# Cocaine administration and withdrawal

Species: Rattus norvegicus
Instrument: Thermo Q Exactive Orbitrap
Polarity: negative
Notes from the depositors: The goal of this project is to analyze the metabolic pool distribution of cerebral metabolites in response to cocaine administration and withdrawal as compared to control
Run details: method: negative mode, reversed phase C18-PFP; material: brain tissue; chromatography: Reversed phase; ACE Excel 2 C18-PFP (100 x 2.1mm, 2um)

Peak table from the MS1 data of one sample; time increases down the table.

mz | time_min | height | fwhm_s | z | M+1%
606.0 | 2.25 | 9.1e3 | 2 | - | -
608.1 | 2.26 | 2.0e4 | 2 | 1 | 39
367.1 | 2.26 | 1.7e4 | 3 | - | -
709.8 | 2.26 | 5.6e3 | 6 | - | -
499.0 | 2.26 | 4.3e4 | 1 | 1 | 31
411.2 | 2.26 | 1.2e4 | 2 | - | -
455.2 | 2.26 | 9.7e3 | 2 | - | -
192.0 | 2.26 | 8.8e3 | 3 | - | -
271.2 | 2.26 | 6.8e3 | 2 | - | -
531.7 | 2.26 | 6.6e3 | 4 | - | -
521.2 | 2.26 | 6.6e3 | 2 | - | -
326.2 | 2.26 | 6.3e3 | 2 | - | -
802.0 | 2.26 | 6.2e3 | 2 | - | -
282.1 | 2.27 | 3.1e4 | 2 | 1 | 21
423.2 | 2.28 | 2.5e4 | 2 | - | -
592.3 | 2.28 | 7.7e3 | 4 | - | -
721.4 | 2.28 | 6.6e3 | 2 | 1 | 43
637.1 | 2.28 | 5.4e3 | 5 | - | -
784.2 | 2.29 | 2.7e4 | 2 | 1 | 35
311.2 | 2.29 | 1.5e4 | 2 | - | -
516.2 | 2.29 | 1.1e4 | 2 | - | -
354.2 | 2.29 | 8.4e3 | 2 | - | -
332.2 | 2.29 | 8.0e3 | 2 | - | -
397.3 | 2.29 | 6.8e3 | 2 | - | -
806.1 | 2.29 | 6.5e3 | 2 | - | -
341.2 | 2.29 | 6.2e3 | 2 | - | -
269.2 | 2.29 | 5.8e3 | 3 | - | -
389.0 | 2.30 | 2.1e4 | 2 | - | -
384.2 | 2.30 | 9.7e3 | 2 | 1 | 26
255.2 | 2.30 | 1.6e4 | 3 | - | -
931.9 | 2.30 | 7.6e3 | 3 | - | -
932.7 | 2.31 | 1.2e4 | 3 | - | -
299.1 | 2.31 | 9.8e3 | 2 | 1 | 28
830.9 | 2.31 | 9.1e3 | 3 | - | -
328.1 | 2.31 | 8.8e3 | 2 | - | -
417.3 | 2.31 | 7.3e3 | 3 | - | -
287.1 | 2.31 | 5.9e3 | 2 | - | -
329.2 | 2.31 | 5.5e3 | 5 | - | -
913.2 | 2.31 | 5.5e3 | 3 | - | -
376.2 | 2.32 | 7.0e3 | 3 | - | -
506.2 | 2.32 | 5.4e3 | 3 | - | -
233.1 | 2.33 | 1.9e4 | 2 | 1 | 15
608.3 | 2.33 | 1.4e4 | 2 | - | -
616.9 | 2.33 | 9.0e3 | 1 | 1 | 62
398.2 | 2.33 | 7.3e3 | 8 | - | -
253.2 | 2.33 | 6.5e3 | 2 | - | -
244.1 | 2.33 | 5.9e3 | 5 | - | -
712.8 | 2.33 | 5.8e3 | 4 | - | -
312.1 | 2.33 | 5.6e3 | 2 | - | -
258.1 | 2.33 | 3.3e4 | 2 | 1 | 17
303.7 | 2.33 | 6.7e3 | 3 | - | -
418.2 | 2.34 | 7.1e3 | 2 | 1 | 40
976.6 | 2.34 | 6.4e3 | 3 | - | -
477.2 | 2.35 | 2.1e4 | 2 | 1 | 22
977.2 | 2.35 | 6.4e3 | 4 | - | -
122.0 | 2.36 | 4.4e4 | 2 | 1 | 9
373.1 | 2.36 | 2.5e4 | 2 | 1 | 31
808.2 | 2.36 | 5.4e3 | 3 | - | -
668.2 | 2.37 | 2.8e4 | 3 | - | -
248.0 | 2.37 | 2.3e4 | 2 | - | -
666.1 | 2.37 | 1.0e4 | 3 | - | -
963.4 | 2.37 | 8.3e3 | 3 | - | -
330.2 | 2.37 | 6.8e3 | 2 | - | -
971.4 | 2.37 | 6.3e3 | 2 | 1 | 62
340.1 | 2.37 | 5.5e3 | 2 | - | -
394.0 | 2.37 | 1.3e4 | 2 | - | -
272.1 | 2.37 | 1.2e4 | 2 | - | -
310.2 | 2.37 | 7.2e3 | 3 | - | -
468.2 | 2.37 | 6.1e3 | 2 | - | -
535.2 | 2.37 | 5.8e3 | 3 | - | -
325.1 | 2.38 | 1.2e4 | 3 | - | -
411.2 | 2.38 | 5.9e3 | 3 | - | -
354.1 | 2.39 | 3.9e4 | 3 | 1 | 23
445.2 | 2.39 | 1.5e4 | 2 | - | -
326.1 | 2.39 | 1.3e4 | 4 | - | -
383.3 | 2.39 | 9.8e3 | 2 | - | -
706.3 | 2.39 | 7.6e3 | 4 | 1 | 45
707.1 | 2.39 | 7.6e3 | 3 | - | -
222.1 | 2.39 | 6.5e3 | 3 | - | -
178.2 | 2.39 | 5.8e3 | 2 | - | -
269.1 | 2.40 | 4.2e4 | 2 | 1 | 21
444.1 | 2.40 | 2.0e4 | 2 | - | -
267.1 | 2.40 | 1.7e4 | 2 | - | -
458.2 | 2.40 | 1.0e4 | 2 | - | -
648.2 | 2.40 | 9.9e3 | 2 | 1 | 53
353.2 | 2.40 | 6.5e3 | 3 | - | -
852.3 | 2.40 | 2.0e4 | 2 | 1 | 67
572.2 | 2.40 | 1.3e4 | 4 | 1 | 50
368.2 | 2.40 | 7.8e3 | 2 | 1 | 33
705.7 | 2.40 | 6.3e3 | 2 | - | -
370.2 | 2.41 | 1.1e4 | 2 | - | -
260.1 | 2.42 | 2.5e4 | 2 | - | -
583.0 | 2.42 | 7.5e3 | 2 | 1 | 46
592.2 | 2.42 | 6.1e3 | 3 | - | -
373.1 | 2.43 | 1.7e4 | 2 | - | -
192.1 | 2.43 | 1.4e4 | 2 | 1 | 16
948.2 | 2.43 | 6.5e3 | 4 | - | -
224.0 | 2.44 | 3.5e4 | 2 | - | -
288.2 | 2.44 | 1.3e4 | 2 | - | -
327.2 | 2.44 | 8.7e3 | 2 | - | -
165.0 | 2.44 | 8.1e3 | 3 | - | -
431.3 | 2.44 | 6.9e3 | 3 | 1 | 36
314.1 | 2.44 | 6.6e3 | 2 | - | -
471.2 | 2.44 | 6.0e3 | 2 | - | -
802.1 | 2.44 | 5.5e3 | 3 | - | -
580.1 | 2.44 | 2.1e4 | 2 | 1 | 36
261.1 | 2.44 | 1.5e4 | 2 | - | -
387.2 | 2.44 | 5.7e3 | 7 | - | -
275.1 | 2.45 | 1.8e4 | 2 | 1 | 19
506.2 | 2.45 | 5.5e3 | 3 | - | -
227.2 | 2.46 | 1.5e4 | 2 | - | -
549.2 | 2.46 | 8.9e3 | 3 | - | -
578.3 | 2.46 | 7.3e3 | 2 | - | -
515.2 | 2.46 | 5.6e3 | 3 | - | -
576.3 | 2.47 | 2.0e4 | 2 | 1 | 41
468.1 | 2.47 | 9.0e3 | 2 | - | -
457.1 | 2.47 | 6.4e3 | 2 | - | -
446.2 | 2.47 | 3.2e4 | 2 | 1 | 16
273.1 | 2.47 | 1.8e4 | 2 | 1 | 13
417.3 | 2.47 | 9.0e3 | 2 | 1 | 33
297.1 | 2.48 | 7.9e3 | 2 | - | -
410.1 | 2.49 | 1.9e4 | 2 | 1 | 31
380.1 | 2.50 | 4.9e4 | 2 | 1 | 26
932.2 | 2.50 | 1.3e4 | 2 | - | -
690.1 | 2.50 | 1.2e4 | 3 | 1 | 48
402.2 | 2.50 | 8.1e3 | 3 | - | -
931.4 | 2.50 | 7.2e3 | 3 | - | -
363.2 | 2.50 | 6.5e3 | 2 | - | -
625.3 | 2.50 | 5.9e3 | 5 | - | -
625.7 | 2.50 | 5.5e3 | 2 | - | -
351.1 | 2.51 | 1.8e4 | 2 | 1 | 28
245.2 | 2.51 | 1.3e4 | 2 | - | -
750.1 | 2.51 | 2.3e4 | 3 | 1 | 16
502.3 | 2.51 | 5.8e3 | 2 | - | -
404.3 | 2.51 | 5.5e3 | 2 | - | -
126.1 | 2.52 | 1.7e4 | 2 | - | -
284.2 | 2.52 | 6.0e3 | 3 | - | -
221.1 | 2.54 | 2.2e4 | 2 | 1 | 19
144.0 | 2.54 | 1.8e4 | 2 | - | -
549.2 | 2.54 | 7.4e3 | 2 | - | -
214.1 | 2.54 | 6.5e3 | 2 | - | -
578.2 | 2.55 | 5.6e3 | 3 | 1 | 50
543.2 | 2.55 | 1.4e4 | 3 | 1 | 31
427.3 | 2.56 | 7.4e3 | 3 | - | -
388.2 | 2.56 | 6.3e3 | 4 | - | -
389.2 | 2.57 | 3.1e4 | 2 | - | -
576.2 | 2.57 | 2.3e4 | 4 | 1 | 33
743.5 | 2.57 | 5.4e3 | 2 | 1 | 62
215.1 | 2.58 | 9.7e3 | 3 | - | -
265.2 | 2.58 | 8.4e3 | 2 | - | -
302.1 | 2.58 | 6.8e3 | 2 | 1 | 25
259.1 | 2.58 | 6.6e3 | 2 | - | -
441.2 | 2.58 | 5.5e3 | 5 | - | -
486.1 | 2.58 | 2.0e4 | 2 | - | -
373.2 | 2.58 | 1.0e4 | 2 | - | -
436.2 | 2.59 | 2.1e4 | 3 | 1 | 26
657.3 | 2.59 | 1.2e4 | 2 | 1 | 30
454.0 | 2.59 | 1.0e4 | 3 | 1 | 42
534.2 | 2.59 | 5.9e3 | 5 | - | -
225.2 | 2.60 | 5.1e4 | 23 | 1 | 17
829.0 | 2.60 | 1.7e4 | 3 | 1 | 52
851.2 | 2.60 | 1.2e4 | 4 | 1 | 64
478.1 | 2.60 | 9.6e3 | 5 | 1 | 41
873.2 | 2.60 | 6.1e3 | 4 | 1 | 71
271.2 | 2.61 | 1.9e4 | 3 | 1 | 19
353.2 | 2.61 | 1.7e4 | 2 | - | -
892.6 | 2.61 | 7.3e3 | 3 | - | -
206.5 | 2.61 | 5.8e3 | 4 | - | -
519.2 | 2.61 | 5.5e3 | 2 | - | -
453.2 | 2.62 | 6.4e3 | 4 | - | -
951.9 | 2.62 | 5.4e3 | 5 | - | -
826.2 | 2.62 | 9.6e3 | 2 | - | -
288.1 | 2.62 | 6.1e3 | 3 | - | -
823.1 | 2.63 | 1.0e4 | 2 | 1 | 43
841.1 | 2.63 | 6.1e3 | 5 | - | -
811.4 | 2.63 | 5.9e3 | 3 | - | -
722.4 | 2.63 | 5.5e3 | 5 | - | -
411.1 | 2.64 | 2.6e4 | 2 | 1 | 18
428.9 | 2.64 | 1.4e4 | 3 | - | -
796.8 | 2.64 | 1.0e4 | 3 | - | -
487.0 | 2.64 | 7.8e3 | 3 | - | -
576.2 | 2.65 | 9.8e3 | 3 | - | -
501.2 | 2.65 | 6.4e3 | 2 | - | -
381.3 | 2.66 | 7.9e3 | 2 | - | -
819.4 | 2.66 | 7.3e3 | 3 | 1 | 61
254.1 | 2.66 | 6.0e3 | 3 | - | -
871.3 | 2.67 | 5.9e3 | 5 | - | -
342.3 | 2.67 | 5.5e3 | 2 | - | -
387.1 | 2.68 | 2.1e4 | 2 | 1 | 19
271.2 | 2.69 | 1.1e4 | 2 | - | -
229.1 | 2.69 | 7.8e3 | 2 | - | -
486.1 | 2.69 | 1.1e4 | 2 | - | -
916.3 | 2.69 | 5.5e3 | 6 | - | -
672.4 | 2.69 | 5.5e3 | 2 | - | -
504.1 | 2.69 | 5.4e3 | 5 | - | -
571.4 | 2.70 | 2.8e4 | 2 | 1 | 29
373.2 | 2.70 | 1.1e4 | 2 | - | -
522.1 | 2.70 | 7.7e3 | 3 | 1 | 43
424.1 | 2.71 | 3.8e4 | 6 | 1 | 30
870.5 | 2.71 | 1.0e4 | 1 | - | -
471.3 | 2.71 | 9.9e3 | 2 | - | -
502.1 | 2.71 | 7.1e3 | 3 | - | -
222.7 | 2.72 | 2.8e4 | 1 | - | -
860.8 | 2.72 | 1.8e4 | 2 | 1 | 55
883.1 | 2.72 | 6.7e3 | 6 | 1 | 90
468.2 | 2.72 | 5.6e3 | 4 | - | -
814.9 | 2.73 | 4.5e4 | 3 | 1 | 47
355.2 | 2.73 | 3.6e4 | 2 | 1 | 22
828.1 | 2.73 | 3.4e4 | 3 | - | -
837.2 | 2.73 | 1.3e4 | 4 | - | -
207.2 | 2.73 | 5.4e3 | 3 | - | -
601.8 | 2.73 | 3.0e4 | 2 | 1 | 31
206.6 | 2.73 | 2.3e4 | 2 | - | -
309.2 | 2.73 | 1.2e4 | 2 | - | -
338.2 | 2.73 | 1.1e4 | 10 | - | -
873.2 | 2.73 | 9.7e3 | 3 | 1 | 62
512.0 | 2.73 | 8.4e3 | 3 | 1 | 43
304.1 | 2.73 | 5.6e3 | 2 | - | -
436.2 | 2.74 | 4.1e4 | 4 | 1 | 27
87.0 | 2.74 | 5.8e3 | 12 | - | -
242.2 | 2.75 | 2.5e4 | 2 | 1 | 17
794.7 | 2.75 | 5.5e3 | 3 | - | -
378.1 | 2.75 | 3.0e4 | 2 | 1 | 39
380.2 | 2.75 | 2.0e4 | 3 | 1 | 36
229.1 | 2.75 | 1.2e4 | 2 | - | -
467.2 | 2.75 | 8.9e3 | 2 | - | -
838.2 | 2.75 | 6.9e3 | 5 | - | -
816.8 | 2.75 | 6.4e3 | 4 | - | -
230.1 | 2.76 | 1.2e4 | 2 | 1 | 26
801.1 | 2.76 | 9.5e3 | 2 | 1 | 61
823.1 | 2.76 | 9.5e3 | 3 | 1 | 33
359.1 | 2.76 | 8.1e3 | 2 | - | -
859.2 | 2.76 | 7.9e3 | 4 | - | -
372.3 | 2.76 | 5.8e3 | 2 | - | -
520.1 | 2.77 | 6.2e3 | 2 | - | -
323.2 | 2.78 | 8.4e3 | 2 | - | -
911.3 | 2.79 | 1.2e4 | 3 | 1 | 61
723.1 | 2.79 | 8.2e3 | 2 | - | -
388.2 | 2.79 | 7.2e3 | 3 | - | -
908.3 | 2.79 | 6.6e3 | 6 | - | -
370.1 | 2.79 | 1.2e4 | 2 | - | -
305.1 | 2.79 | 1.0e4 | 2 | - | -
410.3 | 2.80 | 2.6e4 | 2 | 1 | 21
736.3 | 2.80 | 5.9e3 | 7 | - | -
265.1 | 2.81 | 2.4e4 | 2 | - | -
263.2 | 2.82 | 2.3e4 | 2 | 1 | 20
379.2 | 2.82 | 1.7e4 | 2 | - | -
889.0 | 2.83 | 2.8e4 | 4 | - | -
808.7 | 2.83 | 1.2e4 | 3 | - | -
359.2 | 2.83 | 9.5e3 | 4 | - | -
574.2 | 2.83 | 7.7e3 | 3 | 1 | 46
524.2 | 2.83 | 6.7e3 | 8 | - | -
229.1 | 2.83 | 6.5e3 | 2 | - | -
952.1 | 2.83 | 6.3e3 | 9 | - | -
642.1 | 2.84 | 2.4e4 | 3 | - | -
522.1 | 2.84 | 1.4e4 | 4 | 1 | 31
515.3 | 2.84 | 8.5e3 | 2 | - | -
206.1 | 2.86 | 1.8e4 | 2 | - | -
465.1 | 2.87 | 3.9e4 | 2 | 1 | 32
699.0 | 2.87 | 1.9e4 | 4 | 1 | 25
350.2 | 2.87 | 1.7e4 | 2 | - | -
352.2 | 2.87 | 6.6e3 | 3 | - | -
168.2 | 2.87 | 5.7e3 | 2 | - | -
388.1 | 2.87 | 1.4e4 | 2 | - | -
660.0 | 2.87 | 1.3e4 | 3 | - | -
340.3 | 2.87 | 1.3e4 | 2 | - | -
549.0 | 2.87 | 1.2e4 | 3 | - | -
497.0 | 2.87 | 8.8e3 | 2 | - | -
267.2 | 2.87 | 8.2e3 | 2 | - | -
496.0 | 2.87 | 7.6e3 | 4 | - | -
658.2 | 2.87 | 7.3e3 | 3 | - | -
555.2 | 2.87 | 7.1e3 | 4 | - | -
551.0 | 2.87 | 6.8e3 | 2 | 1 | 54
238.2 | 2.87 | 5.7e3 | 2 | - | -
440.0 | 2.87 | 5.5e3 | 2 | - | -
734.9 | 2.87 | 5.5e3 | 5 | - | -
336.0 | 2.88 | 3.2e4 | 2 | - | -
841.0 | 2.88 | 2.9e4 | 2 | 1 | 52
839.0 | 2.88 | 2.3e4 | 2 | - | -
318.2 | 2.88 | 1.3e4 | 2 | - | -
883.8 | 2.88 | 9.5e3 | 1 | - | -
378.1 | 2.88 | 9.1e3 | 2 | - | -
644.1 | 2.88 | 8.6e3 | 2 | - | -
282.0 | 2.88 | 7.3e3 | 3 | - | -
635.1 | 2.88 | 7.0e3 | 3 | - | -
296.2 | 2.88 | 6.7e3 | 2 | - | -
917.1 | 2.88 | 6.5e3 | 3 | - | -
786.2 | 2.88 | 6.3e3 | 7 | - | -
834.4 | 2.88 | 6.2e3 | 8 | - | -
622.1 | 2.89 | 4.3e4 | 3 | 1 | 35
330.1 | 2.89 | 4.0e4 | 2 | 1 | 15
423.1 | 2.89 | 1.7e4 | 4 | - | -
517.4 | 2.89 | 1.4e4 | 3 | - | -
750.7 | 2.89 | 1.3e4 | 2 | 1 | 75
639.5 | 2.89 | 1.3e4 | 2 | - | -
332.2 | 2.89 | 1.2e4 | 2 | - | -
183.1 | 2.89 | 1.2e4 | 2 | - | -
770.4 | 2.89 | 1.2e4 | 2 | - | -
657.7 | 2.89 | 1.0e4 | 3 | - | -
875.3 | 2.89 | 9.9e3 | 2 | - | -
938.0 | 2.89 | 9.6e3 | 3 | - | -
717.2 | 2.89 | 9.5e3 | 1 | - | -
859.2 | 2.89 | 9.5e3 | 4 | 1 | 58
354.2 | 2.89 | 9.2e3 | 4 | - | -
855.0 | 2.89 | 9.0e3 | 4 | - | -
550.2 | 2.89 | 8.9e3 | 4 | - | -
528.3 | 2.89 | 8.9e3 | 2 | - | -
386.2 | 2.89 | 8.2e3 | 4 | - | -
481.0 | 2.89 | 8.0e3 | 2 | - | -
908.0 | 2.89 | 7.2e3 | 4 | 1 | 60
888.0 | 2.89 | 7.1e3 | 3 | - | -
430.1 | 2.89 | 7.1e3 | 2 | - | -
592.0 | 2.89 | 7.1e3 | 3 | - | -
503.1 | 2.89 | 6.8e3 | 2 | - | -
740.2 | 2.89 | 6.7e3 | 5 | - | -
240.1 | 2.89 | 6.7e3 | 3 | - | -
993.0 | 2.89 | 6.6e3 | 7 | - | -
894.3 | 2.89 | 6.6e3 | 3 | 1 | 86
501.2 | 2.89 | 6.6e3 | 4 | - | -
827.2 | 2.89 | 6.5e3 | 3 | - | -
833.2 | 2.89 | 6.4e3 | 5 | - | -
704.2 | 2.89 | 6.3e3 | 2 | - | -
560.2 | 2.89 | 6.2e3 | 7 | - | -
521.4 | 2.89 | 6.1e3 | 5 | - | -
647.6 | 2.89 | 6.1e3 | 4 | - | -
600.3 | 2.89 | 6.1e3 | 2 | - | -
815.0 | 2.89 | 5.9e3 | 3 | - | -
835.1 | 2.89 | 5.8e3 | 3 | - | -
480.1 | 2.89 | 5.7e3 | 2 | - | -
742.0 | 2.89 | 5.5e3 | 3 | - | -
181.1 | 2.89 | 3.8e4 | 2 | - | -
422.1 | 2.89 | 3.3e4 | 2 | - | -
843.0 | 2.89 | 2.8e4 | 2 | 1 | 53
840.1 | 2.89 | 2.5e4 | 2 | - | -
328.3 | 2.89 | 1.7e4 | 2 | - | -
587.1 | 2.89 | 1.5e4 | 3 | 1 | 40
749.9 | 2.89 | 1.4e4 | 4 | - | -
638.1 | 2.89 | 1.2e4 | 3 | - | -
664.2 | 2.89 | 1.1e4 | 2 | 1 | 30
319.1 | 2.89 | 1.1e4 | 3 | - | -
981.7 | 2.89 | 1.0e4 | 2 | - | -
402.9 | 2.89 | 9.7e3 | 3 | - | -
518.2 | 2.89 | 9.3e3 | 5 | - | -
643.0 | 2.89 | 9.1e3 | 3 | - | -
890.8 | 2.89 | 8.5e3 | 3 | 1 | 87
913.2 | 2.89 | 8.3e3 | 3 | 1 | 70
889.9 | 2.89 | 8.2e3 | 2 | - | -
234.1 | 2.89 | 8.0e3 | 2 | - | -
435.0 | 2.89 | 7.4e3 | 2 | - | -
980.9 | 2.89 | 7.2e3 | 2 | - | -
355.1 | 2.89 | 7.2e3 | 3 | - | -
893.0 | 2.89 | 6.9e3 | 3 | - | -
207.1 | 2.89 | 6.7e3 | 2 | - | -
498.1 | 2.89 | 6.7e3 | 4 | - | -
634.4 | 2.89 | 6.6e3 | 2 | - | -
918.2 | 2.89 | 6.4e3 | 4 | - | -
320.2 | 2.89 | 6.3e3 | 2 | - | -
867.1 | 2.89 | 6.3e3 | 3 | - | -
426.1 | 2.89 | 6.2e3 | 2 | - | -
729.3 | 2.89 | 6.0e3 | 4 | - | -
678.1 | 2.89 | 5.8e3 | 4 | - | -
666.2 | 2.89 | 5.8e3 | 3 | - | -
578.1 | 2.89 | 5.8e3 | 6 | - | -
960.2 | 2.89 | 5.6e3 | 5 | - | -
494.3 | 2.89 | 5.6e3 | 3 | - | -
936.1 | 2.89 | 5.6e3 | 4 | - | -
698.0 | 2.89 | 5.5e3 | 2 | - | -
702.3 | 2.89 | 5.5e3 | 6 | - | -
453.1 | 2.89 | 5.4e3 | 2 | - | -
633.5 | 2.89 | 5.4e3 | 3 | - | -
302.2 | 2.90 | 3.0e4 | 2 | 1 | 30
509.4 | 2.90 | 2.5e4 | 2 | 1 | 45
474.3 | 2.90 | 2.5e4 | 4 | 1 | 34
456.1 | 2.90 | 2.2e4 | 2 | - | -
640.1 | 2.90 | 2.1e4 | 3 | 1 | 56
662.1 | 2.90 | 1.3e4 | 3 | 1 | 46
258.2 | 2.90 | 1.2e4 | 2 | - | -
439.1 | 2.90 | 1.1e4 | 3 | - | -
636.2 | 2.90 | 1.1e4 | 2 | - | -
637.3 | 2.90 | 1.0e4 | 3 | - | -
573.0 | 2.90 | 8.8e3 | 4 | - | -
781.8 | 2.90 | 7.5e3 | 5 | 1 | 68
857.7 | 2.90 | 7.3e3 | 2 | - | -
861.0 | 2.90 | 7.2e3 | 2 | 1 | 65
283.3 | 2.90 | 6.7e3 | 4 | - | -
987.4 | 2.90 | 6.3e3 | 3 | - | -
862.9 | 2.90 | 6.2e3 | 2 | - | -
942.8 | 2.90 | 5.9e3 | 2 | - | -
427.3 | 2.91 | 4.2e4 | 2 | 1 | 46
738.1 | 2.91 | 3.5e4 | 2 | - | -
444.0 | 2.91 | 2.7e4 | 3 | 1 | 38
581.1 | 2.91 | 2.4e4 | 2 | - | -
558.5 | 2.91 | 1.7e4 | 2 | - | -
734.0 | 2.91 | 1.3e4 | 4 | - | -
437.2 | 2.91 | 1.2e4 | 4 | - | -
540.2 | 2.91 | 1.1e4 | 3 | - | -
446.2 | 2.91 | 1.1e4 | 3 | - | -
438.2 | 2.91 | 9.5e3 | 4 | - | -
856.1 | 2.91 | 7.7e3 | 2 | - | -
801.9 | 2.91 | 7.5e3 | 2 | - | -
